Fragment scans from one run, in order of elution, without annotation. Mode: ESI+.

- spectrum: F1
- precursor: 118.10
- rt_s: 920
Ion m/z	RelativeIntensity
99.9663	2
80.9429	4
76.9327	17
72.9373	20
71.9314	5
61.9280	18
59.9294	20
59.0718	28
58.0653	100
55.9347	5

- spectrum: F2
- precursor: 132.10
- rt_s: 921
Ion m/z	RelativeIntensity
103.9536	31
102.9495	7
90.9442	6
90.9058	11
62.9292	100
61.9284	18
59.9318	7

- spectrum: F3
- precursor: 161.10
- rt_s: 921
Ion m/z	RelativeIntensity
161.0984	100
146.0794	31
143.0891	36
133.0673	43
89.0394	14

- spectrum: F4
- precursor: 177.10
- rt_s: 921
Ion m/z	RelativeIntensity
149.0246	100
135.9411	13
135.9232	80
131.0870	13
98.9593	15
94.8990	52
93.0338	27
91.0537	13
77.0415	3
59.9293	4
59.0499	12
55.9319	3

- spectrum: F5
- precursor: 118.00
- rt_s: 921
Ion m/z	RelativeIntensity
76.9319	34
72.9380	15
71.9309	9
61.9282	4
59.9299	31
59.0727	33
58.0651	100
57.9315	5

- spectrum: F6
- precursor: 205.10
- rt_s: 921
Ion m/z	RelativeIntensity
135.9799	13
123.0816	100
122.9723	25
121.0972	6
65.0400	32

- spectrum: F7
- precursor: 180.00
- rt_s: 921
Ion m/z	RelativeIntensity
52.9396	100

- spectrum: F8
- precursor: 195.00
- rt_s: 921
Ion m/z	RelativeIntensity
177.0918	8
167.0701	100
163.0939	8
163.0797	14
163.0674	8
149.1030	10
149.0594	54
139.0407	14
135.0777	9
123.0840	21
121.0680	26
121.0280	74
109.0704	6
95.0469	100
93.0372	2
81.0680	13
77.0377	42
65.0355	6
51.0231	4

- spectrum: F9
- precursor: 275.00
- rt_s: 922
Ion m/z	RelativeIntensity
257.1700	58
229.2005	27
215.8697	53
193.1227	100
127.8886	81
125.0985	20
97.1012	53
81.0674	16

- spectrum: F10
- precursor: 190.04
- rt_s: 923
Ion m/z	RelativeIntensity
98.9607	100

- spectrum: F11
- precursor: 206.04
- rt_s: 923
Ion m/z	RelativeIntensity
174.9195	91
119.0855	100
57.9327	70

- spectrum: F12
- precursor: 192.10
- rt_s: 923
Ion m/z	RelativeIntensity
93.0611	100

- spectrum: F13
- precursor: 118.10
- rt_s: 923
Ion m/z	RelativeIntensity
89.9421	3
76.9328	14
72.9346	20
71.9261	8
61.9256	8
59.9301	17
59.0723	22
58.0650	100
57.9332	1
57.8886	5
55.9331	1
55.0529	1

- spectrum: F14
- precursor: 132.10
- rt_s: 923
Ion m/z	RelativeIntensity
103.9567	81
90.9045	7
89.9408	16
62.9293	100
61.9247	8

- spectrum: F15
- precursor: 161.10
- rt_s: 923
Ion m/z	RelativeIntensity
146.0856	100
145.0714	23
133.0614	56
89.0398	14
77.0385	60

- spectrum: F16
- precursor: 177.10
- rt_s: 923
Ion m/z	RelativeIntensity
149.0229	100
135.9248	67
121.0285	54
94.8992	64
91.0599	43
79.0574	23
59.9310	8
57.9343	16

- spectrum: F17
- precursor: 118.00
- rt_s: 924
Ion m/z	RelativeIntensity
103.0548	3
89.9307	5
84.9381	5
76.9311	17
72.9386	13
71.9305	8
61.9275	18
59.9289	22
59.0732	41
58.0647	100
57.0561	3
55.9336	9

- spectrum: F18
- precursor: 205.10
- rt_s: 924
Ion m/z	RelativeIntensity
205.0994	44
176.9988	47
167.0351	7
149.0198	28
148.9891	43
147.1076	18
124.9903	11
123.0762	100
122.9723	34
121.1011	22
119.0848	33
81.0744	23
67.0563	25
55.0529	11

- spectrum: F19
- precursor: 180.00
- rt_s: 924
Ion m/z	RelativeIntensity
108.0790	58
81.0681	100

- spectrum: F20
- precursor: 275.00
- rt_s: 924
Ion m/z	RelativeIntensity
257.1584	79
135.1178	86
127.8862	28
125.8685	28
103.0519	100
57.0726	56

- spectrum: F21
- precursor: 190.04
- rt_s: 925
Ion m/z	RelativeIntensity
149.0490	100

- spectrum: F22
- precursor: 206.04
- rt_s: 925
Ion m/z	RelativeIntensity
206.0969	100

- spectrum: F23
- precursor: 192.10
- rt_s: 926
Ion m/z	RelativeIntensity
192.1793	100

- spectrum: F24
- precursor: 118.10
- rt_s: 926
Ion m/z	RelativeIntensity
100.9587	1
91.0556	4
89.9303	2
76.9332	22
72.9379	13
71.9281	1
61.9274	7
59.9298	13
59.0721	20
58.0643	100

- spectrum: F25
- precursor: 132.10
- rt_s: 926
Ion m/z	RelativeIntensity
103.9670	18
103.9539	38
90.9042	5
90.8985	18
71.9298	3
62.9285	100
61.9282	4

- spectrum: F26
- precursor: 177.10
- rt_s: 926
Ion m/z	RelativeIntensity
159.0791	19
149.0217	92
135.9239	100
119.0812	8
94.9015	26
91.0575	40
65.0351	9
59.9294	18
59.0518	9
57.9368	16

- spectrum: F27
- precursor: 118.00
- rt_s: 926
Ion m/z	RelativeIntensity
89.9404	4
76.9405	4
76.9323	22
72.9380	12
71.9298	13
61.9293	13
59.9301	30
59.0716	26
58.0652	100
57.9366	1
55.9359	6

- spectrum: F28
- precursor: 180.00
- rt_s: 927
Ion m/z	RelativeIntensity
138.0920	100
97.9358	42

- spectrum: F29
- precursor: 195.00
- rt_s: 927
Ion m/z	RelativeIntensity
177.1327	10
167.0718	100
163.0764	27
149.0586	46
139.0374	9
123.0760	4
121.1038	2
121.0265	76
95.0486	74
93.0293	2
89.0623	4
81.0715	2
77.0401	35
65.0402	11
51.0210	4

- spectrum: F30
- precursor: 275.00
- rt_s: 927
Ion m/z	RelativeIntensity
215.8665	49
157.1029	14
127.8834	100
125.0976	19
81.0658	20

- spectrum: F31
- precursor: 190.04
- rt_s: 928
Ion m/z	RelativeIntensity
190.1575	100

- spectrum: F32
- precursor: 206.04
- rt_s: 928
Ion m/z	RelativeIntensity
160.0367	10
123.0805	100
73.0279	32

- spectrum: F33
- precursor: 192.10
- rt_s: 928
Ion m/z	RelativeIntensity
93.0784	100

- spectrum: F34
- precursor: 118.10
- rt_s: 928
Ion m/z	RelativeIntensity
99.9690	5
98.9611	4
76.9339	21
72.9334	8
61.9277	12
59.9290	7
59.0727	30
58.0646	100
55.9345	11

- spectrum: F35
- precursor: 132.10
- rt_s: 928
Ion m/z	RelativeIntensity
103.9535	65
90.9028	17
71.9260	5
63.9261	2
62.9290	100
61.9263	2

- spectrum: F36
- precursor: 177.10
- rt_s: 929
Ion m/z	RelativeIntensity
159.1095	22
149.0224	100
135.9248	81
121.0409	6
121.0238	6
94.8986	63
93.0311	14
91.0549	22
65.0352	26

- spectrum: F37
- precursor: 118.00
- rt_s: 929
Ion m/z	RelativeIntensity
89.9083	3
76.9607	4
76.9320	14
72.9435	5
72.9351	3
71.9293	6
61.9271	11
59.9289	23
59.0733	33
58.0648	100
55.9375	2

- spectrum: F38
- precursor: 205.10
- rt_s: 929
Ion m/z	RelativeIntensity
187.1523	19
159.0792	17
149.0202	17
135.0805	11
123.0817	100

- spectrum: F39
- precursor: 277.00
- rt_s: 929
Ion m/z	RelativeIntensity
217.1611	60
163.1517	13
149.1297	100
145.0955	49
135.1190	42
135.1101	24
133.0970	35
131.0789	35
123.9773	23
121.1069	23
119.0805	45
117.0742	44
107.0867	21
105.0667	31
93.0689	20
83.0831	37
55.0526	8

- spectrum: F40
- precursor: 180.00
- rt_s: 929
Ion m/z	RelativeIntensity
120.0807	85
73.0274	100

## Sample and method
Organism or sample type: Mus musculus
Acquired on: ABI Sciex 5600 TripleTOF
Preparation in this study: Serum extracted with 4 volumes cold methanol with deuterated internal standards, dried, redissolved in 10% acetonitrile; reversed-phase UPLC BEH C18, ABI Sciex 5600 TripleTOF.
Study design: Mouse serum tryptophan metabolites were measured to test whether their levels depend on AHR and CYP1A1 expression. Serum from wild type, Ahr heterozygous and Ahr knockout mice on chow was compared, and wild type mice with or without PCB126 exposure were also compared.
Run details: genotype: Ahr heterozygous (Ahr+/-); material: serum; treatment: none (chow diet); chromatography: Reversed phase; ACQUITY UPLC BEH C18 (100 x 2.1mm,1.7um)
Project: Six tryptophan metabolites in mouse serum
